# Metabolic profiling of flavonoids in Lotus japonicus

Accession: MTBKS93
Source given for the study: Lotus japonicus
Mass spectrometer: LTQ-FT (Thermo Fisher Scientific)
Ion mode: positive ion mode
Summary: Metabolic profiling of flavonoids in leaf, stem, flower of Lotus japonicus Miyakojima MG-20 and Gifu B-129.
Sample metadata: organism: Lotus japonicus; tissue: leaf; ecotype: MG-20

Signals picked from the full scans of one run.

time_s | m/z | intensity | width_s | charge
26 | 294.264 | 3.2e4 | 34 | -
53 | 376.038 | 1.4e5 | 118 | -
53 | 271.188 | 7.8e4 | 76 | -
57 | 294.264 | 3.4e4 | 34 | -
64 | 249.206 | 7.8e4 | 26 | 1
72 | 380.032 | 4.1e4 | 19 | -
75 | 235.181 | 3.6e4 | 129 | -
87 | 249.206 | 7.5e4 | 38 | -
94 | 266.233 | 7.6e4 | 61 | -
98 | 380.032 | 3.7e4 | 144 | -
114 | 294.264 | 3.9e4 | 31 | 1
129 | 249.206 | 7.3e4 | 39 | 1
156 | 249.206 | 7.3e4 | 19 | -
168 | 235.180 | 2.9e4 | 35 | -
172 | 294.264 | 2.8e4 | 59 | -
184 | 266.233 | 4.8e4 | 31 | -
215 | 266.233 | 4.6e4 | 36 | 1
230 | 249.206 | 5.6e4 | 36 | 1
246 | 266.233 | 4.2e4 | 28 | -
271 | 623.931 | 3.8e4 | 28 | 2
294 | 280.993 | 6.3e4 | 12 | -
294 | 271.188 | 3.4e4 | 22 | -
294 | 463.406 | 2.7e4 | 19 | -
298 | 570.326 | 8.2e4 | 54 | -
298 | 315.941 | 3.1e4 | 30 | -
313 | 1185.651 | 3.2e4 | 38 | 1
317 | 296.971 | 9.9e4 | 19 | -
317 | 280.993 | 9.3e4 | 15 | -
317 | 570.827 | 7.1e4 | 54 | -
317 | 426.929 | 5.6e4 | 23 | -
317 | 333.159 | 5.1e4 | 27 | -
320 | 315.941 | 4.6e4 | 19 | -
320 | 213.018 | 4.2e4 | 46 | -
324 | 208.039 | 5.2e4 | 41 | -
332 | 287.160 | 3.0e4 | 35 | -
350 | 1139.654 | 4.9e5 | 35 | 1
350 | 1139.610 | 7.0e4 | 35 | 1
350 | 569.828 | 4.8e4 | 30 | 2
354 | 609.281 | 1.3e5 | 20 | 1
354 | 376.038 | 5.5e4 | 16 | -
354 | 378.036 | 4.7e4 | 20 | -
363 | 1204.797 | 5.6e4 | 12 | 1
375 | 249.206 | 5.2e4 | 86 | -
379 | 249.206 | 4.3e4 | 43 | -
379 | 293.063 | 4.3e4 | 15 | -
382 | 381.080 | 2.4e5 | 11 | 1
390 | 746.329 | 8.3e4 | 15 | 1
398 | 263.016 | 4.1e4 | 28 | -
414 | 1139.609 | 5.0e4 | 195 | -
414 | 287.162 | 2.4e4 | 65 | -
417 | 1139.653 | 3.8e5 | 195 | 1
417 | 255.098 | 1.2e5 | 11 | -
417 | 569.827 | 4.0e4 | 195 | 2
432 | 366.285 | 4.5e4 | 19 | -
432 | 1218.776 | 2.4e4 | 16 | 1
436 | 235.180 | 2.4e4 | 34 | -
444 | 1124.641 | 3.0e4 | 190 | 1
448 | 380.032 | 3.3e4 | 38 | -
448 | 235.180 | 2.8e4 | 19 | 1
459 | 1146.755 | 5.5e4 | 62 | 1
486 | 249.206 | 4.6e4 | 16 | -
510 | 570.326 | 3.1e4 | 126 | 2
514 | 266.233 | 2.8e4 | 48 | -
518 | 249.206 | 4.2e4 | 59 | -
565 | 266.233 | 2.5e4 | 46 | -
581 | 423.008 | 3.3e4 | 78 | -
585 | 249.206 | 4.0e4 | 47 | -
594 | 845.009 | 2.4e4 | 106 | -
597 | 615.035 | 3.4e5 | 80 | -
597 | 519.022 | 4.7e4 | 39 | 2
602 | 1101.696 | 3.3e5 | 102 | 1
602 | 376.038 | 1.0e5 | 289 | -
602 | 308.522 | 2.9e4 | 21 | -
602 | 210.061 | 2.5e4 | 25 | -
605 | 404.035 | 1.7e5 | 33 | 2
605 | 407.031 | 6.6e4 | 45 | 1
605 | 249.206 | 4.0e4 | 16 | -
605 | 1101.655 | 3.7e4 | 226 | 1
608 | 550.849 | 3.3e4 | 93 | -
608 | 215.016 | 3.1e4 | 27 | -
611 | 616.039 | 6.6e4 | 84 | 1
611 | 599.058 | 6.1e4 | 39 | 1
611 | 230.990 | 6.0e4 | 27 | -
611 | 308.523 | 2.7e4 | 39 | -
613 | 407.043 | 3.7e4 | 30 | -
613 | 500.048 | 2.6e4 | 33 | 2
616 | 308.021 | 1.5e5 | 39 | -
616 | 380.032 | 3.3e4 | 162 | -
619 | 230.990 | 3.8e4 | 23 | -
619 | 307.518 | 2.6e4 | 54 | -
633 | 249.206 | 4.3e4 | 29 | 1
633 | 266.232 | 2.6e4 | 12 | -
648 | 249.206 | 4.0e4 | 14 | 1
648 | 380.032 | 2.9e4 | 233 | 1
651 | 230.990 | 2.9e4 | 20 | -
662 | 322.107 | 8.4e4 | 38 | -
671 | 249.206 | 4.5e4 | 43 | -
678 | 266.233 | 2.9e4 | 33 | -
710 | 249.206 | 3.7e4 | 23 | -
721 | 480.114 | 3.0e4 | 33 | -
725 | 1142.660 | 2.5e4 | 150 | -
732 | 562.342 | 2.6e4 | 143 | -
736 | 322.107 | 1.0e5 | 37 | 1
736 | 1139.608 | 2.9e4 | 242 | 1
740 | 1139.653 | 2.3e5 | 238 | 1
743 | 279.155 | 3.6e4 | 23 | -
747 | 249.206 | 3.6e4 | 34 | -
759 | 380.301 | 5.2e4 | 31 | 1
759 | 1232.792 | 4.1e4 | 27 | 1
767 | 483.066 | 2.7e4 | 35 | -
774 | 249.206 | 4.6e4 | 23 | 1
782 | 266.233 | 2.6e4 | 100 | -
790 | 1146.755 | 4.0e4 | 67 | 1
794 | 249.206 | 4.5e4 | 24 | -
806 | 380.301 | 2.7e4 | 28 | 1
822 | 249.206 | 4.3e4 | 22 | -
836 | 266.233 | 3.1e4 | 57 | -
843 | 268.104 | 1.6e5 | 32 | 1
854 | 321.098 | 9.5e4 | 18 | -
858 | 249.206 | 4.6e4 | 29 | -
861 | 641.191 | 1.7e5 | 25 | 1
861 | 321.099 | 1.3e5 | 14 | -
861 | 266.233 | 3.4e4 | 25 | -
868 | 249.206 | 4.5e4 | 23 | 1
876 | 266.233 | 3.2e4 | 26 | -
894 | 321.601 | 3.1e4 | 25 | -
898 | 641.191 | 2.1e5 | 21 | 1
898 | 321.099 | 1.6e5 | 21 | -
898 | 266.233 | 3.8e4 | 43 | -
917 | 249.206 | 5.0e4 | 58 | 1
933 | 271.188 | 2.6e4 | 52 | -
949 | 266.233 | 3.8e4 | 21 | -
969 | 249.206 | 4.6e4 | 27 | -
973 | 514.192 | 2.6e4 | 18 | -
973 | 265.139 | 2.5e4 | 18 | -
976 | 266.233 | 3.8e4 | 30 | -
976 | 270.095 | 2.8e4 | 23 | -
985 | 1146.754 | 4.8e4 | 100 | 1
992 | 249.206 | 5.5e4 | 57 | 1
1018 | 376.038 | 8.2e4 | 374 | -
1022 | 266.233 | 4.2e4 | 92 | -
1022 | 271.188 | 3.0e4 | 31 | -
1064 | 271.188 | 3.2e4 | 73 | -
1087 | 414.285 | 3.0e4 | 19 | -
1102 | 266.233 | 3.8e4 | 41 | 1
1107 | 380.032 | 3.1e4 | 118 | -
1114 | 298.069 | 3.6e4 | 15 | -
1118 | 1124.640 | 7.1e4 | 303 | -
1125 | 538.192 | 1.2e5 | 21 | 2
1125 | 541.201 | 6.9e4 | 25 | -
1125 | 408.639 | 6.0e4 | 29 | -
1136 | 249.206 | 4.7e4 | 22 | -
1139 | 266.233 | 3.7e4 | 45 | -
1151 | 570.711 | 3.1e4 | 19 | -
1158 | 518.195 | 4.2e4 | 13 | -
1161 | 269.095 | 5.6e4 | 12 | 2
1164 | 283.098 | 6.1e4 | 18 | -
1164 | 563.183 | 3.3e4 | 31 | -
1166 | 541.201 | 3.0e5 | 28 | 1
1166 | 546.178 | 7.1e4 | 28 | 2
1166 | 541.191 | 4.0e4 | 28 | -
1166 | 530.705 | 3.4e4 | 31 | 2
1166 | 545.674 | 3.3e4 | 16 | -
1169 | 277.139 | 4.9e5 | 28 | 1
1169 | 260.113 | 3.0e5 | 28 | 1
1169 | 519.219 | 1.9e5 | 19 | 1
1169 | 298.069 | 1.7e5 | 30 | 1
1169 | 538.183 | 1.2e5 | 28 | 2
1169 | 422.166 | 8.1e4 | 22 | -
1169 | 269.096 | 7.7e4 | 28 | -
1169 | 536.245 | 3.8e4 | 19 | -
1169 | 540.188 | 2.5e4 | 19 | -
1169 | 519.209 | 2.4e4 | 24 | -
1171 | 538.192 | 9.7e5 | 30 | 2
1171 | 282.095 | 5.5e5 | 28 | -
1171 | 416.625 | 5.9e4 | 33 | 2
1171 | 543.177 | 2.6e4 | 33 | -
1175 | 408.639 | 1.5e5 | 36 | 2
1175 | 530.203 | 6.8e4 | 30 | -
1175 | 269.347 | 3.3e4 | 30 | -
1175 | 400.650 | 3.2e4 | 36 | -
1177 | 261.116 | 2.5e4 | 9 | -
1190 | 266.233 | 4.0e4 | 28 | -
1190 | 271.188 | 3.2e4 | 25 | -
1206 | 1147.759 | 2.8e4 | 161 | -
1213 | 260.113 | 2.8e4 | 62 | -
1217 | 249.206 | 5.2e4 | 98 | -
1217 | 1146.755 | 3.3e4 | 167 | -
1241 | 376.038 | 1.0e5 | 251 | -
1264 | 271.188 | 3.9e4 | 70 | 1
1272 | 715.168 | 1.3e5 | 16 | -
1272 | 714.968 | 1.2e5 | 16 | -
1272 | 595.974 | 9.4e4 | 16 | -
1272 | 596.141 | 8.7e4 | 16 | -
1272 | 715.368 | 8.5e4 | 20 | -
1272 | 714.767 | 7.9e4 | 16 | 1
1272 | 715.569 | 6.5e4 | 16 | -
1272 | 893.708 | 5.5e4 | 16 | -
1272 | 893.458 | 4.9e4 | 16 | 2
1272 | 595.807 | 4.0e4 | 16 | 2
1272 | 596.476 | 3.0e4 | 24 | -
1272 | 893.207 | 2.5e4 | 16 | -
1276 | 235.181 | 2.6e4 | 98 | -
1284 | 271.188 | 4.0e4 | 15 | -
1299 | 266.233 | 3.9e4 | 146 | -
1303 | 271.188 | 4.0e4 | 19 | 1
1303 | 570.326 | 2.9e4 | 161 | -
1307 | 380.032 | 3.5e4 | 228 | -
1310 | 249.206 | 4.8e4 | 54 | 1
1330 | 271.188 | 3.7e4 | 34 | 1
1349 | 607.203 | 3.7e4 | 32 | -
1349 | 304.641 | 2.9e4 | 119 | 2
1351 | 757.219 | 4.2e4 | 13 | -
1351 | 576.161 | 3.6e4 | 26 | -
1351 | 892.384 | 3.1e4 | 26 | 1
1353 | 542.224 | 7.7e5 | 26 | 2
1353 | 672.784 | 2.5e5 | 26 | 2
1353 | 545.232 | 1.8e5 | 20 | 1
1353 | 550.210 | 1.1e5 | 20 | 2
1353 | 542.214 | 1.0e5 | 22 | 2
1353 | 271.112 | 5.9e4 | 26 | -
1353 | 325.137 | 4.3e4 | 16 | -
1353 | 271.363 | 2.9e4 | 20 | -
1353 | 424.182 | 2.6e4 | 14 | -
1353 | 611.288 | 2.5e4 | 66 | -
1353 | 545.222 | 2.5e4 | 20 | -
1356 | 284.111 | 4.2e5 | 20 | 1
1356 | 523.250 | 2.3e5 | 20 | 1
1356 | 279.155 | 2.2e5 | 22 | 1
1356 | 411.663 | 2.0e5 | 26 | 2
1356 | 300.085 | 1.1e5 | 16 | 1
1356 | 419.649 | 4.3e4 | 26 | -
1356 | 271.111 | 4.2e4 | 17 | 2
1356 | 567.215 | 2.5e4 | 26 | -
1358 | 285.114 | 4.8e4 | 17 | -
1358 | 411.658 | 3.8e4 | 21 | -
1360 | 534.235 | 9.3e4 | 26 | 2
1367 | 376.038 | 1.0e5 | 70 | -
1373 | 380.032 | 3.0e4 | 25 | -
1380 | 249.206 | 5.0e4 | 51 | -
1380 | 474.173 | 4.5e4 | 18 | -
1392 | 266.233 | 4.2e4 | 37 | 1
1392 | 1146.755 | 3.7e4 | 109 | 1
1396 | 271.188 | 3.8e4 | 48 | -
1419 | 770.208 | 2.6e4 | 19 | 1
1430 | 711.969 | 3.8e5 | 15 | -
1430 | 711.768 | 3.4e5 | 15 | 1
1430 | 712.169 | 2.1e5 | 15 | -
1430 | 711.568 | 1.6e5 | 15 | 1
1430 | 593.308 | 1.5e5 | 15 | 3
1430 | 712.370 | 1.4e5 | 15 | -
1430 | 889.709 | 1.3e5 | 15 | -
1430 | 889.458 | 1.1e5 | 15 | 2
1430 | 593.141 | 8.7e4 | 15 | 3
1430 | 266.233 | 4.5e4 | 31 | 1
1430 | 355.885 | 2.7e4 | 13 | -
1430 | 355.985 | 2.4e4 | 15 | -
1433 | 376.038 | 1.1e5 | 120 | -
1433 | 890.210 | 5.6e4 | 15 | -
1433 | 889.208 | 5.0e4 | 18 | -
1433 | 271.188 | 4.2e4 | 41 | -
1441 | 570.326 | 2.4e4 | 358 | -
1452 | 634.927 | 1.5e5 | 18 | -
1452 | 635.127 | 1.4e5 | 18 | -
1452 | 793.407 | 1.2e5 | 18 | 2
1452 | 793.156 | 8.8e4 | 15 | 2
1452 | 635.328 | 7.8e4 | 18 | -
1452 | 529.273 | 7.7e4 | 15 | 3
1452 | 529.106 | 5.2e4 | 15 | 3
1452 | 635.528 | 4.4e4 | 18 | -
1452 | 266.233 | 3.8e4 | 54 | -
1456 | 634.726 | 1.0e5 | 18 | -
1456 | 271.188 | 4.9e4 | 36 | 1
1456 | 235.180 | 2.7e4 | 82 | 1
1460 | 773.214 | 5.7e4 | 10 | -
1463 | 249.206 | 5.3e4 | 120 | -
1478 | 1139.653 | 2.6e5 | 26 | 1
1478 | 205.097 | 1.5e5 | 18 | -
1478 | 1305.787 | 7.9e4 | 18 | 1
1478 | 453.296 | 6.7e4 | 18 | -
1478 | 1139.609 | 3.3e4 | 22 | 1
1478 | 569.827 | 2.6e4 | 26 | -
1485 | 294.264 | 2.4e4 | 48 | -
1496 | 271.188 | 4.4e4 | 24 | 1
1496 | 235.180 | 2.6e4 | 27 | -
1516 | 249.206 | 5.2e4 | 34 | -
1516 | 375.092 | 4.0e4 | 15 | -
1520 | 376.038 | 1.1e5 | 39 | -
1527 | 718.293 | 4.2e4 | 11 | -
1527 | 235.180 | 2.8e4 | 65 | 1
1566 | 249.206 | 5.5e4 | 58 | 1
1589 | 271.188 | 5.4e4 | 85 | -
1589 | 380.032 | 4.0e4 | 296 | -
1604 | 1118.724 | 1.3e5 | 845 | 1
1604 | 1102.659 | 2.9e4 | 429 | 1
1608 | 266.233 | 4.7e4 | 136 | -
1612 | 249.206 | 5.4e4 | 34 | -
1612 | 235.180 | 3.1e4 | 46 | -
1623 | 741.224 | 2.4e5 | 15 | 1
1623 | 763.206 | 5.4e4 | 27 | 1
1642 | 363.140 | 2.5e4 | 19 | -
1646 | 597.182 | 5.8e4 | 15 | 1
1650 | 266.232 | 4.5e4 | 23 | 1
1654 | 611.161 | 4.7e4 | 15 | -
1658 | 249.206 | 5.7e4 | 38 | -
1661 | 919.273 | 8.7e4 | 15 | 1
1661 | 271.188 | 5.5e4 | 115 | 1
1669 | 264.144 | 3.0e4 | 11 | -
1680 | 1102.659 | 2.4e4 | 135 | -
1696 | 757.220 | 3.3e4 | 12 | 1
1703 | 1134.558 | 1.9e5 | 41 | 1
1703 | 1296.352 | 1.9e5 | 29 | -
1703 | 1296.781 | 1.6e5 | 41 | -
1703 | 1134.684 | 1.5e5 | 41 | -
1703 | 1134.308 | 1.3e5 | 36 | 2
1703 | 1296.209 | 1.2e5 | 28 | 1
1703 | 1296.924 | 1.1e5 | 38 | -
1703 | 1296.066 | 7.7e4 | 32 | 1
1703 | 1135.059 | 7.4e4 | 43 | -
1703 | 1008.274 | 2.8e4 | 25 | 3
1703 | 1134.516 | 2.6e4 | 38 | -
1706 | 943.283 | 6.9e5 | 15 | 1
1706 | 1134.433 | 1.8e5 | 37 | 1
1706 | 1296.638 | 1.7e5 | 26 | -
1706 | 1296.495 | 1.6e5 | 38 | 1
1706 | 943.254 | 8.7e4 | 15 | -
1706 | 1008.497 | 6.3e4 | 34 | -
1706 | 471.642 | 6.1e4 | 15 | 2
1706 | 471.636 | 3.3e4 | 11 | 2
1706 | 294.264 | 2.5e4 | 77 | -
1709 | 1134.934 | 1.0e5 | 29 | -
1709 | 965.265 | 5.1e4 | 11 | 1
1709 | 1134.058 | 4.6e4 | 32 | -
1709 | 1008.386 | 4.0e4 | 46 | 3
1709 | 380.032 | 3.7e4 | 40 | -
1711 | 611.161 | 7.4e4 | 12 | 1
1711 | 1134.183 | 5.9e4 | 43 | 1
1711 | 1295.922 | 3.2e4 | 32 | -
1711 | 1297.354 | 2.9e4 | 32 | -
1714 | 376.038 | 1.3e5 | 225 | -
1714 | 845.235 | 1.1e5 | 24 | 1
1714 | 867.217 | 9.5e4 | 12 | 1
1714 | 1008.831 | 5.6e4 | 34 | -
1714 | 249.206 | 5.4e4 | 48 | 1
1714 | 266.233 | 5.1e4 | 62 | -
1714 | 1330.503 | 2.9e4 | 19 | -
1714 | 1331.363 | 2.7e4 | 19 | -
1718 | 1330.790 | 5.2e4 | 16 | -
1718 | 1164.692 | 5.2e4 | 16 | -
1718 | 1330.647 | 4.3e4 | 19 | -
1718 | 1330.934 | 3.9e4 | 19 | -
1718 | 1331.220 | 3.8e4 | 12 | -
1718 | 1331.076 | 3.7e4 | 16 | -
1718 | 1009.054 | 3.3e4 | 42 | -
1718 | 1164.566 | 2.9e4 | 19 | 1
1718 | 304.641 | 2.5e4 | 72 | 2
1718 | 1009.276 | 2.5e4 | 24 | -
1721 | 856.288 | 5.3e4 | 10 | -
1730 | 249.206 | 5.7e4 | 17 | -
1730 | 456.208 | 3.8e4 | 12 | -
1733 | 266.233 | 4.2e4 | 17 | -
1735 | 603.292 | 6.7e4 | 8 | -
1735 | 404.228 | 6.3e4 | 15 | 1
1735 | 409.184 | 4.5e4 | 13 | -
1735 | 811.920 | 3.5e4 | 332 | -
1735 | 380.032 | 3.3e4 | 17 | 1
1738 | 973.309 | 2.8e5 | 12 | 1
1738 | 374.145 | 2.5e4 | 12 | -
1738 | 486.656 | 2.5e4 | 12 | -
1738 | 217.097 | 2.4e4 | 12 | -
1740 | 757.219 | 4.4e6 | 12 | 1
1740 | 378.610 | 4.2e5 | 12 | 2
1740 | 378.606 | 2.0e5 | 12 | 2
1740 | 433.113 | 1.5e5 | 15 | 1
1740 | 595.166 | 1.3e5 | 12 | 1
1740 | 252.406 | 8.6e4 | 12 | 3
1740 | 252.407 | 8.5e4 | 12 | 3
1740 | 252.409 | 8.4e4 | 12 | 3
1740 | 1154.299 | 6.6e4 | 12 | 2
1740 | 379.108 | 6.3e4 | 12 | 2
1743 | 779.201 | 4.7e5 | 29 | 1
1743 | 776.193 | 1.8e5 | 12 | 2
1743 | 249.206 | 6.1e4 | 44 | 1
1743 | 1365.494 | 4.6e4 | 15 | 1
1743 | 389.601 | 3.6e4 | 29 | 2
1745 | 795.175 | 4.7e4 | 29 | -
1745 | 841.172 | 2.7e4 | 17 | -
1753 | 235.181 | 3.0e4 | 103 | -
1756 | 908.244 | 3.9e5 | 15 | 1
1756 | 886.262 | 3.6e5 | 12 | 1
1756 | 743.203 | 4.6e4 | 15 | 1
1756 | 454.156 | 3.6e4 | 8 | -
1756 | 454.123 | 3.5e4 | 15 | 2
1762 | 271.188 | 5.6e4 | 57 | -
1777 | 886.262 | 4.6e5 | 16 | 1
1777 | 908.244 | 3.8e5 | 16 | 1
1777 | 380.032 | 4.3e4 | 118 | -
1777 | 443.132 | 4.1e4 | 16 | -
1777 | 454.156 | 3.0e4 | 12 | -
1780 | 928.380 | 1.5e5 | 16 | -
